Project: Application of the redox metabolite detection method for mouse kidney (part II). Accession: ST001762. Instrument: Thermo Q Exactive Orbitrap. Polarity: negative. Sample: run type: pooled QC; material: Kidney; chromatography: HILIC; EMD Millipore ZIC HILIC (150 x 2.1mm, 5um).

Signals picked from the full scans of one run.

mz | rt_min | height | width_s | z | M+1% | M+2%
131.036 | 0.18 | 9.6e4 | 6 | - | - | -
112.986 | 0.23 | 1.8e5 | 6 | - | - | -
114.936 | 0.28 | 2.0e5 | 46 | - | - | -
116.934 | 0.28 | 9.9e4 | 43 | - | - | -
166.054 | 0.35 | 4.5e5 | 9 | - | - | -
135.971 | 0.38 | 6.7e5 | 18 | - | - | -
143.108 | 0.40 | 7.9e5 | 19 | - | - | -
96.977 | 0.40 | 2.6e5 | 22 | - | - | -
166.054 | 0.50 | 4.7e5 | 18 | - | - | -
143.108 | 0.53 | 7.4e5 | 7 | - | - | -
143.108 | 0.60 | 7.1e5 | 4 | - | - | -
100.986 | 0.65 | 9.7e5 | 10 | - | - | -
76.970 | 0.65 | 5.3e5 | 12 | - | - | -
135.971 | 0.70 | 6.5e5 | 13 | - | - | -
143.108 | 0.78 | 7.5e5 | 10 | - | - | -
143.108 | 0.85 | 7.8e5 | 6 | - | - | -
135.971 | 0.85 | 6.2e5 | 11 | - | - | -
76.970 | 0.88 | 4.7e5 | 6 | - | - | -
137.941 | 0.95 | 6.7e5 | 16 | - | - | -
96.977 | 0.95 | 2.9e5 | 45 | - | - | -
114.936 | 0.95 | 1.8e5 | 15 | - | - | -
95.980 | 0.98 | 4.0e5 | 11 | - | - | -
135.971 | 1.03 | 7.6e5 | 10 | - | - | -
166.054 | 1.03 | 5.5e5 | 36 | - | - | -
76.970 | 1.03 | 5.5e5 | 11 | - | - | -
172.958 | 1.03 | 5.4e5 | 75 | - | - | -
232.925 | 1.03 | 1.3e5 | 4 | - | - | -
109.041 | 1.03 | 7.8e4 | 22 | - | - | -
114.936 | 1.10 | 1.4e5 | 4 | - | - | -
143.108 | 1.18 | 8.4e5 | 18 | - | - | -
76.970 | 1.20 | 5.1e5 | 7 | - | - | -
91.022 | 1.23 | 4.6e5 | 7 | - | - | -
95.980 | 1.23 | 4.5e5 | 34 | - | - | -
114.936 | 1.23 | 1.5e5 | 9 | - | - | -
228.932 | 1.25 | 1.6e5 | 84 | - | - | -
116.960 | 1.28 | 9.2e5 | 58 | - | - | -
143.108 | 1.33 | 7.6e5 | 7 | - | - | -
88.004 | 1.38 | 1.3e5 | 28 | - | - | -
135.971 | 1.43 | 6.5e5 | 24 | - | - | -
114.936 | 1.45 | 1.7e5 | 12 | - | - | -
106.041 | 1.45 | 1.0e5 | 6 | - | - | -
320.896 | 1.47 | 8.1e4 | 79 | - | - | -
298.914 | 1.48 | 1.1e5 | 30 | - | - | -
107.934 | 1.48 | 8.3e4 | 78 | - | - | -
105.989 | 1.50 | 8.8e4 | 36 | - | - | -
146.966 | 1.58 | 1.7e5 | 31 | - | - | -
143.108 | 1.60 | 7.7e5 | 6 | - | - | -
105.936 | 1.63 | 1.8e5 | 91 | - | - | -
73.029 | 1.65 | 2.3e5 | 24 | - | - | -
86.000 | 1.68 | 1.6e5 | 52 | - | - | -
87.045 | 1.70 | 1.9e5 | 31 | - | - | -
475.767 | 1.70 | 1.2e5 | 7 | 1 | 49 | -
841.508 | 1.73 | 5.7e5 | 7 | 1 | 60 | -
793.507 | 1.73 | 4.1e5 | 7 | - | - | -
486.257 | 1.73 | 2.9e5 | 5 | 2 | 44 | -
839.493 | 1.73 | 2.8e5 | 6 | - | - | -
485.249 | 1.73 | 2.8e5 | 6 | 2 | 47 | -
474.256 | 1.73 | 2.4e5 | 6 | 2 | 76 | -
832.516 | 1.73 | 2.2e5 | 7 | - | - | -
585.435 | 1.73 | 1.8e5 | 7 | 1 | 27 | -
592.364 | 1.73 | 1.6e5 | 4 | 2 | 79 | -
815.491 | 1.73 | 1.2e5 | 6 | - | - | -
96.282 | 1.73 | 8.2e4 | 6 | - | - | -
402.745 | 1.75 | 3.1e5 | 6 | 2 | 43 | -
393.768 | 1.75 | 8.0e4 | 3 | - | - | -
806.502 | 1.75 | 9.6e5 | 7 | 1 | 54 | -
773.538 | 1.75 | 9.6e5 | 10 | 1 | 49 | 23
819.521 | 1.75 | 8.4e5 | 9 | 1 | 58 | -
462.257 | 1.75 | 7.6e5 | 7 | 2 | 49 | -
857.524 | 1.75 | 7.4e5 | 9 | 1 | 50 | 27
881.524 | 1.75 | 7.3e5 | 7 | 1 | 57 | -
909.554 | 1.75 | 7.0e5 | 7 | 1 | 46 | 21
745.506 | 1.75 | 6.7e5 | 9 | - | - | -
776.503 | 1.75 | 6.1e5 | 7 | 1 | 50 | -
808.517 | 1.75 | 5.8e5 | 7 | 1 | 52 | -
390.745 | 1.75 | 5.6e5 | 6 | 2 | 43 | -
771.522 | 1.75 | 5.1e5 | 10 | - | - | -
416.761 | 1.75 | 5.0e5 | 6 | 2 | 45 | -
883.538 | 1.75 | 4.8e5 | 9 | 1 | 45 | -
786.537 | 1.75 | 4.3e5 | 7 | - | - | -
769.507 | 1.75 | 3.9e5 | 9 | - | - | -
473.309 | 1.75 | 3.1e5 | 7 | 1 | 50 | -
475.265 | 1.75 | 3.1e5 | 7 | - | - | -
833.522 | 1.75 | 2.9e5 | 7 | - | - | -
476.271 | 1.75 | 2.0e5 | 6 | 2 | 30 | -
403.753 | 1.75 | 2.0e5 | 5 | 2 | 45 | -
795.521 | 1.75 | 2.0e5 | 6 | - | - | -
365.343 | 1.75 | 1.8e5 | 8 | - | - | -
123.902 | 1.75 | 1.8e5 | 19 | - | - | -
392.761 | 1.75 | 1.6e5 | 4 | - | - | -
83.060 | 1.75 | 1.4e5 | 7 | - | - | -
830.501 | 1.75 | 1.4e5 | 4 | - | - | -
96.170 | 1.75 | 1.2e5 | 7 | - | - | -
83.059 | 1.75 | 1.2e5 | 7 | - | - | -
90.062 | 1.75 | 1.2e5 | 7 | - | - | -
791.490 | 1.75 | 1.1e5 | 6 | - | - | -
96.169 | 1.75 | 1.1e5 | 7 | - | - | -
90.060 | 1.75 | 8.6e4 | 7 | - | - | -
473.249 | 1.75 | 8.4e4 | 7 | 2 | 90 | -
425.258 | 1.77 | 1.1e5 | 7 | - | - | -
